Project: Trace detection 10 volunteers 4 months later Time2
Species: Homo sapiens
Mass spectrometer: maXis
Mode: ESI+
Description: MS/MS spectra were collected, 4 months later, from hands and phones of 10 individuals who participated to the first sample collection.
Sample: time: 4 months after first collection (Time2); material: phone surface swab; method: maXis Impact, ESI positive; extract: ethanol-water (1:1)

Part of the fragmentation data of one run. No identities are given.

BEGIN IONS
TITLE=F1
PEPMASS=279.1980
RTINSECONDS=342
279.1947 100
219.1739 96
95.0829 42
277.1337 42
251.1237 41
263.2383 41
260.2053 35
227.1744 34
239.1314 33
222.1807 33
233.1799 33
139.1566 31
238.9468 29
199.1385 29
END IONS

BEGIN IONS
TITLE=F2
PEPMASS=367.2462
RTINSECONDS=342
365.2305 100
367.2503 84
325.1924 51
365.2961 39
365.1322 38
250.1344 37
292.1548 37
169.0965 36
239.1560 36
229.0741 35
305.2903 35
322.1812 35
123.0355 35
347.1737 34
END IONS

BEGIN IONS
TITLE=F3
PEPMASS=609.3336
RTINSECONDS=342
267.1729 100
607.3539 82
357.1404 66
421.2172 61
484.1888 56
245.1360 55
581.1479 55
555.3132 54
409.1880 53
507.3092 53
606.3177 51
607.0599 51
365.2254 50
447.2933 50
END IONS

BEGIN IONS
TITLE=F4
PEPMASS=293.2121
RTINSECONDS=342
293.2123 100
277.2184 54
83.0592 53
173.0898 49
148.1167 47
133.1011 43
151.1158 41
202.1634 41
275.2220 41
121.0984 41
259.1694 41
107.0833 38
119.0875 37
274.1368 37
END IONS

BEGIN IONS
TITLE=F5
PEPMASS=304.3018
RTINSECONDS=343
304.3014 100
212.2382 15
91.0547 7
213.2408 4
92.0577 1
284.1554 1
107.0525 1
279.2918 1
107.0896 1
271.8486 1
95.0881 1
273.1693 1
239.1964 1
276.1708 1
END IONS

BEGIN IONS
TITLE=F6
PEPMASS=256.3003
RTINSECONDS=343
256.2998 100
105.0726 13
182.0049 11
240.2625 10
153.1215 10
85.1014 9
117.0894 9
244.7875 7
207.0687 7
109.0967 7
240.2841 6
215.8488 3
END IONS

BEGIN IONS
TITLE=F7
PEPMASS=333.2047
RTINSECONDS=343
333.2005 100
149.0599 44
331.1814 36
253.2056 35
291.2205 35
210.1329 33
151.0989 29
299.7317 28
311.0905 28
313.1897 27
217.0874 27
315.1969 24
233.1893 24
237.1569 23
END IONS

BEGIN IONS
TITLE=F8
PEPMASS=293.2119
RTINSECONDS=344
293.2088 100
168.9881 28
140.0928 27
135.1226 25
143.1289 25
205.1288 25
217.2018 25
250.0970 24
91.0511 24
222.9381 24
127.0616 22
283.1365 22
247.2192 21
219.2009 21
END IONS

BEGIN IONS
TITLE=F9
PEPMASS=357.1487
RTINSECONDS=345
355.1513 100
357.1507 91
247.1221 33
105.0746 27
355.2711 27
95.0850 27
350.2080 26
339.2596 26
340.3124 25
201.1717 24
157.1245 24
183.1019 24
245.2236 24
314.1800 24
END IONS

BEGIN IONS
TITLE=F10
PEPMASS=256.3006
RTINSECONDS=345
256.3003 100
83.0938 17
127.1109 13
215.1155 11
239.2178 10
167.1536 9
181.1601 9
125.0950 8
95.0850 8
237.2304 8
113.1328 8
141.1288 8
203.1780 7
239.1932 7
END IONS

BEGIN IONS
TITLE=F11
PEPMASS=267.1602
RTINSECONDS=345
109.1050 100
223.1699 98
222.1365 88
249.1379 78
151.1600 73
171.1344 67
264.9560 65
216.0301 63
208.1412 52
233.2227 18
END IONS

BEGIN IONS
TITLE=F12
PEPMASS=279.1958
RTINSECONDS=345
224.1253 100
276.1608 98
149.1044 97
263.2386 91
237.1477 86
221.0522 85
159.0036 83
219.1713 83
245.0740 83
131.0770 82
155.1078 82
243.1679 82
121.1029 78
97.1002 77
END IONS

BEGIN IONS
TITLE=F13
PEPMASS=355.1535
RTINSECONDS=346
355.1530 100
142.9388 39
331.1922 33
353.2635 22
165.1680 21
313.1804 20
123.0799 19
332.2005 19
121.1023 18
263.2501 18
333.1292 17
353.2926 17
170.1569 17
213.0597 16
END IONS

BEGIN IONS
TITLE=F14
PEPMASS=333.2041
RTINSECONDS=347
333.2048 100
253.2101 64
209.0553 26
304.2311 26
199.1332 25
77.0383 25
253.0009 25
292.1348 25
149.0593 24
254.2287 24
331.1995 23
291.1932 23
160.1148 21
289.2682 21
END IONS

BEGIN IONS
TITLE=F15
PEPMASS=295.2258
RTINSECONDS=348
295.2240 100
277.2099 40
125.0982 22
111.1204 21
255.2354 20
202.1300 18
183.1480 18
193.0996 17
213.0425 17
260.1964 17
95.0851 16
255.2760 16
147.1209 16
212.9031 15
END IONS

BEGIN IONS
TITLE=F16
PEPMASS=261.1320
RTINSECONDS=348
261.1306 100
203.0875 18
222.1872 17
219.1628 14
221.2686 12
124.9350 11
203.0393 10
99.0813 9
243.1465 9
242.2350 9
222.7661 9
221.1501 6
END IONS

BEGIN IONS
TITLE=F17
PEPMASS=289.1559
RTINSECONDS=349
289.1561 100
233.0919 13
177.0305 3
234.0925 2
120.9669 1
251.1016 1
238.1298 1
268.1048 1
98.1031 1
194.0605 1
249.1383 1
258.1555 1
274.1178 1
278.1758 1
END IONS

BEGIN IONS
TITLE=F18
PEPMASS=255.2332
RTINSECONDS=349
219.2129 100
121.1001 79
255.2363 64
157.1223 47
107.0856 45
237.2274 41
115.0718 39
150.1026 39
213.1907 39
152.1480 38
123.1131 37
163.1131 36
214.9845 36
109.1020 35
END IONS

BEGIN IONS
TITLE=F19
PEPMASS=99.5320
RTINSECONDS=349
98.9863 100
99.0199 26
99.0556 21
99.9469 21
END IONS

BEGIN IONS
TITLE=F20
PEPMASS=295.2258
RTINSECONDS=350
295.2266 100
157.0000 35
286.1925 31
124.1199 29
95.0812 27
277.2283 26
193.1605 25
169.1565 25
251.1938 24
276.2043 24
293.2100 24
179.1009 22
255.2348 22
177.0904 21
END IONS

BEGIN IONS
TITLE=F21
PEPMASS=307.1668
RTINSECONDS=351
289.1515 100
193.1200 90
171.1213 40
290.2159 40
219.2007 38
174.1021 37
91.0560 37
249.1190 32
173.1163 32
276.1872 32
277.1638 32
271.1598 30
245.0677 30
305.1543 30
END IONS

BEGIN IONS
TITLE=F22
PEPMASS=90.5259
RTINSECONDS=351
79.0172 100
88.0211 98
78.9975 49
88.0699 10
END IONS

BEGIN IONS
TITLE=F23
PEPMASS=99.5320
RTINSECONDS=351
79.0195 100
98.0123 100
88.9987 93
82.9379 83
97.0257 60
END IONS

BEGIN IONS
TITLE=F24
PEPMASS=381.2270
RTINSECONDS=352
381.2222 100
292.2095 14
313.1402 13
372.1962 13
284.2392 13
338.7062 13
379.1859 13
379.2413 12
221.0670 12
226.0990 11
338.3510 10
153.1337 10
295.2178 10
324.1421 10
END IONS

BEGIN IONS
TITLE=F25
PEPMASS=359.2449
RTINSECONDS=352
296.2927 100
217.1417 88
357.3484 44
132.0975 37
128.1181 36
171.0979 35
300.7247 35
299.2150 34
357.2699 32
341.2270 31
193.1297 30
291.1966 30
298.3218 30
337.3779 29
END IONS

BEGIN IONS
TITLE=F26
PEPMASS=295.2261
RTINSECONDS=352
295.2245 100
293.2063 87
277.2224 80
292.1585 61
167.1494 57
254.9641 57
244.0252 50
264.1499 50
147.1183 49
153.0943 49
179.1539 44
143.1336 43
153.1263 43
151.1086 42
END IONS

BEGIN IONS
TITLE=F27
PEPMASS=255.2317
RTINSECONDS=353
237.2204 100
219.2089 98
185.1517 85
153.1301 77
91.0552 73
112.1254 64
167.1425 63
119.0899 62
97.1064 61
123.1191 61
238.2235 61
226.1830 60
255.2356 60
121.0942 57
END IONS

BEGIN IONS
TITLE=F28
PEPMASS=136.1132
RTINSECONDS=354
136.1120 100
119.1138 15
114.0237 11
134.0951 11
108.9055 9
END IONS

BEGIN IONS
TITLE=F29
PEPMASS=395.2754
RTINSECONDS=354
395.2726 100
393.2516 33
83.0902 30
125.0943 30
368.1873 25
177.0637 23
393.2199 23
145.1024 22
199.0659 22
259.1474 21
367.1738 21
393.2937 21
147.0532 20
294.1930 20
END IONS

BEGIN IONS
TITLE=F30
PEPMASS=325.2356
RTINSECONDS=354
325.2345 100
156.0361 6
303.1384 6
304.1614 6
323.2325 5
173.0925 5
128.9913 5
163.0746 5
171.0119 5
165.1167 5
124.1219 5
261.2338 5
141.0932 5
231.2088 5
END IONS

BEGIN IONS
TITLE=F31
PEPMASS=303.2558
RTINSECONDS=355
239.1986 100
221.1903 80
211.2055 44
203.1785 42
163.1475 35
95.0845 27
193.1951 26
267.2249 25
212.2393 24
281.9086 20
81.0707 20
97.0982 20
222.1930 20
285.1861 19
END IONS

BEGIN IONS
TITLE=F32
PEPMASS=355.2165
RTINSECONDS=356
107.0713 100
187.0248 31
85.1041 16
163.0773 15
275.2576 15
123.1150 14
353.2334 14
89.0592 14
317.2198 13
163.1485 13
234.1203 13
295.2175 13
124.9949 13
345.7050 13
END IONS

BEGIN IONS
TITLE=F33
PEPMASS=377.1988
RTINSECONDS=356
297.2408 100
298.2438 45
375.2180 28
253.1497 16
248.1181 15
240.1546 14
197.0911 13
211.1438 13
251.1272 13
251.0926 12
159.0789 12
220.1832 12
358.6946 12
247.1629 12
END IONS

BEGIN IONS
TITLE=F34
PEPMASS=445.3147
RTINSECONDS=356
445.3128 100
331.1887 17
135.0809 14
332.1020 13
226.1201 13
363.3116 12
247.1159 12
280.1573 12
443.3672 11
443.2816 11
246.0690 11
151.0842 11
416.7458 11
292.1110 10
END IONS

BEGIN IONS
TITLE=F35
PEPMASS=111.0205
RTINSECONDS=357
91.0077 100
88.0046 93
100.0145 78
88.0257 75
79.0161 48
97.0101 44
100.0284 38
100.9201 32
81.8864 11
END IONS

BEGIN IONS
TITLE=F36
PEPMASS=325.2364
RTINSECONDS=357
325.2347 100
251.0719 22
75.0460 15
85.0978 14
323.6839 14
115.0717 14
257.1171 14
323.2236 14
290.2602 13
314.1696 13
267.2760 13
306.1460 13
163.1155 13
205.0747 13
END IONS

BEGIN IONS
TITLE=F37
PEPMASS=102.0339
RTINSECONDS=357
79.0183 100
97.0290 52
88.0243 51
88.0083 12
89.1227 4
END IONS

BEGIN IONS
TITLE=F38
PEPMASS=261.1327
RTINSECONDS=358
125.1285 100
231.1062 90
205.0975 84
215.0835 84
248.1558 79
82.0233 59
245.1022 46
END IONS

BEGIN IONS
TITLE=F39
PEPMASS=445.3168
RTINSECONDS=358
445.3142 100
376.2119 47
443.2050 44
259.1795 39
295.1838 33
198.0451 31
367.2447 30
251.1273 29
344.3040 29
419.1791 29
411.3115 28
443.2672 28
265.1700 28
270.1353 28
END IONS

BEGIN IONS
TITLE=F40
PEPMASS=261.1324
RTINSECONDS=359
261.1299 100
93.0716 20
149.0946 18
183.0831 13
259.1153 13
227.0877 12
203.1326 12
219.1654 12
180.0154 8
177.0822 4
END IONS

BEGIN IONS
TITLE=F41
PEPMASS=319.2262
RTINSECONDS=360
319.2235 100
151.0952 33
301.2144 28
310.1570 19
191.0223 19
153.1286 17
90.0702 17
255.2118 17
247.2439 16
244.1804 16
291.1046 16
291.1895 16
125.0949 15
179.0978 15
END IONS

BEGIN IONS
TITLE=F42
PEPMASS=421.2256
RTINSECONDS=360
341.2664 100
342.2675 15
421.2244 12
381.1859 7
419.2472 7
279.1235 6
381.1597 6
341.3298 5
419.2028 5
217.0519 5
343.2618 5
279.1617 5
254.2113 4
335.2498 4
END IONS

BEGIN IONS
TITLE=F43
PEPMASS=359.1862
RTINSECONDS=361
148.9910 100
309.6910 30
357.2663 28
296.2991 28
319.6641 26
97.1217 25
347.6870 24
359.1866 22
293.2035 22
121.0633 21
283.1361 21
184.9457 20
150.9886 20
194.9954 20
END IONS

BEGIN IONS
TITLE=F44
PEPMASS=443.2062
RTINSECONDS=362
443.2050 100
363.3134 38
195.1196 19
364.3174 10
364.3080 9
388.6928 9
263.0497 9
365.1461 8
171.0353 7
209.1491 7
380.2522 7
155.0681 7
323.2539 7
381.2929 7
END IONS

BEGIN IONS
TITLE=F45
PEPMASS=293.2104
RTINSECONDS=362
293.2071 100
105.0705 20
194.1127 19
272.1503 16
97.0668 15
275.1990 15
226.9586 15
259.2336 14
286.1750 13
161.0856 12
243.0963 12
147.1133 11
246.0718 11
218.9885 10
END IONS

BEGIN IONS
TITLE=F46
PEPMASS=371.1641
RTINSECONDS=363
371.1627 100
328.1988 16
346.2104 13
369.2381 11
237.1814 10
91.0551 10
125.0962 10
169.1640 10
170.1595 9
235.2055 9
329.1851 9
345.2018 9
227.0907 8
305.1725 8
END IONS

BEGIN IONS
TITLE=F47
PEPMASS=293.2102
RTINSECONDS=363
293.2078 100
226.9558 58
274.1389 35
277.2090 32
149.0266 23
99.0792 22
209.1473 22
275.1992 21
123.0423 19
95.0850 18
163.1154 18
165.0836 16
199.0742 16
248.1024 13
END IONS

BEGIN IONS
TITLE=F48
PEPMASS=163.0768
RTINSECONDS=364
163.0771 100
105.0324 52
146.0220 32
109.0634 26
117.9567 16
END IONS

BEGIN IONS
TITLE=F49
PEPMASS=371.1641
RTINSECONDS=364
371.1649 100
369.2918 18
198.1516 12
328.1678 11
341.1906 10
266.2632 10
283.2873 9
345.1835 9
125.1263 9
213.1295 9
353.2690 9
369.2498 9
183.1424 8
350.7074 8
END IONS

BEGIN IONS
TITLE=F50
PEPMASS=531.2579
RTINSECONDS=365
531.2581 100
529.3527 9
411.3044 9
529.2802 5
451.3019 5
428.3039 5
282.1228 4
370.1988 4
437.2014 4
81.0672 4
179.0289 4
227.1349 4
89.0589 4
451.3609 3
END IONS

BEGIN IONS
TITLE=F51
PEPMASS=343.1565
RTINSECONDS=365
163.0743 100
105.0329 36
99.0495 25
106.0357 23
327.2917 23
289.0713 22
201.1661 21
123.0755 21
341.2617 20
185.1328 20
303.1422 19
180.0822 19
199.7629 18
311.2099 18
END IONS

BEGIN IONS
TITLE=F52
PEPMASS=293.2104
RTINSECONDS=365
293.2086 100
291.1830 30
193.1520 20
220.1862 19
275.8072 16
197.1471 16
284.1891 16
227.0578 15
213.1237 14
277.2236 14
251.1683 13
256.0587 12
150.1366 11
END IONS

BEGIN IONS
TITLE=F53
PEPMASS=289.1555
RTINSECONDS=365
289.1534 100
182.0721 34
271.1568 32
270.1025 32
215.1419 31
268.1110 29
156.9974 27
179.0661 27
249.1475 25
233.0831 23
241.1055 21
270.9110 21
251.1021 20
90.9792 17
END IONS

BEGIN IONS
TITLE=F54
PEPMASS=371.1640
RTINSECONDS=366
371.1640 100
353.2127 24
329.2150 21
353.2626 18
348.1293 17
336.3250 17
355.3254 16
331.9607 15
237.1080 15
316.0632 14
331.1815 14
348.6754 14
135.1134 14
151.1136 13
END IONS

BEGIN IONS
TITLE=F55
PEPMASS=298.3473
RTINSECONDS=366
298.3465 100
282.2842 14
158.1968 10
296.3522 7
221.2269 6
93.0755 6
97.0983 5
179.1088 5
287.1728 5
296.3432 5
287.0244 4
245.2331 4
257.2830 4
125.1307 4
END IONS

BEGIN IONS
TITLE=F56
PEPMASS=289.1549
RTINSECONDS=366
289.1557 100
165.1195 27
223.0987 23
97.1042 21
109.1071 20
167.0354 20
128.0776 18
177.0399 18
233.2259 15
233.0861 12
END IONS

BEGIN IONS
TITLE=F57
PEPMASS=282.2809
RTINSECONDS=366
263.2302 100
125.1307 96
245.2313 86
97.0993 84
265.2089 74
176.1513 68
197.1583 68
85.0904 65
101.0582 56
185.1564 52
193.1560 51
143.1099 49
123.1152 45
189.1649 45
END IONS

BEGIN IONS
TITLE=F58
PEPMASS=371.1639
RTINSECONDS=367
371.1613 100
369.1603 32
91.0533 18
115.0760 18
147.0653 18
100.0782 17
336.3116 16
183.1263 15
369.2844 15
156.9974 15
274.1440 15
95.0850 14
218.0886 14
229.1951 14
END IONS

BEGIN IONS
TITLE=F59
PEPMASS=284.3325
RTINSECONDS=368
284.3314 100
169.1261 23
162.0776 20
97.1062 19
149.1361 17
93.0717 17
248.2405 16
142.1022 16
151.1186 15
266.2470 15
153.0944 14
247.2068 14
267.2612 14
265.2575 14
END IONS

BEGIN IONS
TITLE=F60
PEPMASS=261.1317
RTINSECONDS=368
261.1292 100
231.1577 21
183.0967 17
225.1635 15
121.0964 14
123.1175 14
203.1369 13
185.0462 9
116.1502 2
END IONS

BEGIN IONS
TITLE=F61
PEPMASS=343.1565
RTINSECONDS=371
163.0760 100
105.0336 38
164.0797 18
165.0804 4
106.0390 4
341.2728 3
313.1615 2
327.1987 2
301.1910 2
107.0381 2
91.0561 2
123.0490 2
153.1264 2
248.1056 2
END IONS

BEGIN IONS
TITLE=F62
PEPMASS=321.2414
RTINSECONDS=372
139.1522 100
279.1290 96
263.2420 76
281.2577 76
275.2028 75
208.0609 74
82.0252 72
97.1023 72
241.2045 72
123.0799 71
317.0796 67
158.0966 62
160.9924 61
127.1110 57
END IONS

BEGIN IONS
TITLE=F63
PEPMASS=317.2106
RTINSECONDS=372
317.2083 100
279.2254 13
89.0608 11
235.2088 11
307.6776 11
315.1970 11
109.1009 11
155.0980 10
280.2607 10
298.1833 10
204.8838 10
174.0366 10
277.1839 9
300.1627 9
END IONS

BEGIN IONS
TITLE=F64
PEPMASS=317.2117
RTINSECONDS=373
317.2090 100
182.1633 11
315.1502 10
139.0770 10
262.1483 9
176.0984 9
149.0572 8
297.2045 8
299.1668 7
299.2529 7
284.1554 5
259.1602 3
END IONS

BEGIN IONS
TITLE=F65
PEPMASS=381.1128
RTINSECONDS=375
381.1100 100
379.2418 57
91.0551 33
379.2876 27
207.1230 26
350.6921 24
245.0645 23
338.2044 23
339.1714 22
125.0950 22
260.1381 21
360.1809 21
337.1987 21
364.1691 21
END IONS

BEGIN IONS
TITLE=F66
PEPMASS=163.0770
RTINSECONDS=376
163.0762 100
105.0336 45
106.0368 5
148.0491 5
91.0570 4
105.1113 2
145.0567 2
END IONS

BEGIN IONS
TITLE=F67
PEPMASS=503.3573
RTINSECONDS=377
503.3549 100
245.1364 12
227.1283 8
500.3601 8
365.1309 6
203.0674 6
421.3086 6
123.0467 6
125.0951 6
254.1418 5
269.0829 5
483.3708 5
501.7534 5
468.3411 5
END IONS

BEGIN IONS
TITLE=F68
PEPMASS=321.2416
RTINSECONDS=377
321.2400 100
319.2242 18
293.7220 14
255.9375 12
153.1707 11
165.1245 11
282.2564 10
111.1182 10
205.1145 9
167.1433 9
179.1087 8
258.1519 8
318.6832 7
93.0697 7
END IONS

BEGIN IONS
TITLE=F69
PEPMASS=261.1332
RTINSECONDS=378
261.1313 100
177.9971 16
251.0831 12
205.1230 12
250.1033 12
81.0708 11
201.1661 11
179.1753 10
245.2268 9
222.1810 9
193.1215 7
205.9819 7
249.1317 5
203.1752 3
END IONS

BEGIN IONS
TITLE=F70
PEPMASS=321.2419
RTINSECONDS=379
321.2396 100
282.2482 19
319.2307 14
303.2289 14
151.1528 12
299.1498 12
99.0496 11
208.1671 11
211.0600 11
311.1678 10
245.2113 10
281.0541 10
304.2351 10
279.2387 9
END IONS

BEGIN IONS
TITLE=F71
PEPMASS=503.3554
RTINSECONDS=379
503.3538 100
309.2840 15
213.1189 11
501.3093 11
486.2589 9
229.1921 8
439.3034 8
245.1327 7
231.1306 7
228.1267 7
313.2690 7
483.3821 7
385.2794 7
125.0951 7
END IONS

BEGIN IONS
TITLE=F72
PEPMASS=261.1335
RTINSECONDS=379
261.1319 100
239.1318 20
216.1209 17
90.9773 16
111.1161 12
153.1486 5
END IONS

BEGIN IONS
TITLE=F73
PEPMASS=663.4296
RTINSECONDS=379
663.4239 100
365.1355 63
171.1007 40
245.1444 40
484.3740 39
227.1300 36
366.1338 33
661.8958 32
179.1381 31
246.1471 29
313.2735 29
543.3801 28
287.1188 27
85.0152 25
END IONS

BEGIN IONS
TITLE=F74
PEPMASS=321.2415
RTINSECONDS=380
321.2422 100
303.1318 20
280.1906 17
242.1418 17
292.1620 17
303.2269 16
281.2343 16
305.2491 15
309.1594 14
165.1297 14
282.2164 14
154.0439 14
277.1375 13
193.1602 13
END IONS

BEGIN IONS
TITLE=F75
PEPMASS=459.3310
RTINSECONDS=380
459.3305 100
442.9189 14
319.2058 14
366.1585 14
125.1307 14
199.0631 14
435.2166 13
313.2214 13
352.1661 13
241.1086 13
363.2168 12
367.7254 12
161.1339 12
131.0862 12
END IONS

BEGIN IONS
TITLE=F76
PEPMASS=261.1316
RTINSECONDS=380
261.1321 100
233.0739 15
203.1497 13
245.2285 11
259.0962 10
216.9731 8
247.8173 8
220.1330 5
252.3019 4
END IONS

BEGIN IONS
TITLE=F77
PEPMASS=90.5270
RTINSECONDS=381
88.0237 100
79.0178 55
END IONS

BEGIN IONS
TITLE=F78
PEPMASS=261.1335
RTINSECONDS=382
261.1326 100
169.1511 15
215.9306 14
107.0855 13
181.1600 13
121.0985 13
163.1052 12
220.1093 10
210.2482 9
246.1376 8
237.0986 7
END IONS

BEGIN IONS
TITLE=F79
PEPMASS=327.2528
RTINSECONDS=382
327.2483 100
129.8631 30
200.2328 30
259.1569 28
263.2309 28
285.2799 23
177.1166 23
298.9156 22
310.2801 22
281.2642 21
259.0288 20
219.2126 18
221.1321 18
225.1574 18
END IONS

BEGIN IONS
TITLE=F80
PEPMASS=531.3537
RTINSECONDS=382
531.3517 100
529.3638 42
448.7682 21
395.1823 20
369.2189 19
268.1239 18
529.2518 17
155.0905 17
89.0591 16
125.0906 16
291.1559 16
203.1751 16
295.1050 16
137.0961 15
END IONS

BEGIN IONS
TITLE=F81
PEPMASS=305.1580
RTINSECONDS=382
305.1570 100
137.0052 25
89.0569 23
199.0293 21
272.1341 20
187.1392 19
177.1219 18
260.9124 17
246.1126 17
182.1660 17
290.1719 16
263.1191 16
185.0244 14
137.0961 13
END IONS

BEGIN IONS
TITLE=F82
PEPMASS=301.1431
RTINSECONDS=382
301.1408 100
282.2827 11
241.2445 10
183.1208 10
119.0942 9
299.3424 9
153.1313 9
253.0737 8
145.1263 8
299.1496 8
294.2851 8
239.1963 7
123.1240 7
211.1640 7
END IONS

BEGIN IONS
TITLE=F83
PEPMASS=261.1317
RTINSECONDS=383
261.1327 100
257.1233 16
203.1383 16
245.1488 15
222.1573 15
165.1270 14
259.1602 12
200.9092 12
220.8303 11
130.9973 8
221.9200 6
222.8876 6
END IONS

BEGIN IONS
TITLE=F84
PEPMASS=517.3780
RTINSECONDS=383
517.3788 100
311.2603 42
515.3117 39
515.2705 37
515.3745 33
460.6935 32
378.7017 31
218.0884 31
342.6735 29
515.7902 29
274.8989 29
437.3490 29
459.2124 28
148.1266 27
END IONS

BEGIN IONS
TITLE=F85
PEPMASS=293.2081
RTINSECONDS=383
293.2076 100
277.2136 25
133.0967 17
153.0648 17
151.1125 16
275.1629 16
232.9250 15
213.7661 14
270.0468 13
141.1027 13
129.0705 13
207.1747 12
233.1133 12
107.0855 11
END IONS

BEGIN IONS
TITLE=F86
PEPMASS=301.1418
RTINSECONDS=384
301.1423 100
282.2798 7
198.1179 6
299.3426 6
83.0830 6
201.2028 5
245.0742 5
258.2608 5
298.1146 5
267.2254 5
205.8278 5
199.9683 4
281.1509 4
260.1384 4
END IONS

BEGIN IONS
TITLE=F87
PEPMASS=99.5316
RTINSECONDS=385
91.0270 100
79.0178 78
END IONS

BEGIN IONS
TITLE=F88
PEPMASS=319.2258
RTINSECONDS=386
319.2248 100
317.2057 26
298.7540 17
105.0686 16
271.0256 13
289.1965 13
301.2109 12
299.1537 11
245.0741 10
253.2099 9
229.1438 9
251.1304 9
263.0708 9
183.0939 9
END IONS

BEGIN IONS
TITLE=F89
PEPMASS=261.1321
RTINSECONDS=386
261.1307 100
94.0187 11
135.0462 11
208.2245 11
221.1440 9
222.1811 9
245.0835 8
213.0800 7
130.9996 6
203.1440 6
247.7264 2
END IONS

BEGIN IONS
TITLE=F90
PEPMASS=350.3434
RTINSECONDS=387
350.3427 100
321.3193 15
333.3156 9
251.2408 7
133.1105 6
121.0985 6
245.0647 6
245.1457 6
111.1212 5
135.1156 5
223.1373 5
152.0790 5
142.1615 5
252.1596 5
END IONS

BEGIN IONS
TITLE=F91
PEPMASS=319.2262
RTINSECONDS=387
319.2240 100
317.2138 9
127.1154 7
200.1540 7
300.1453 7
235.0896 6
263.0822 5
313.0522 5
247.1003 5
227.0577 5
281.2476 4
137.9620 4
END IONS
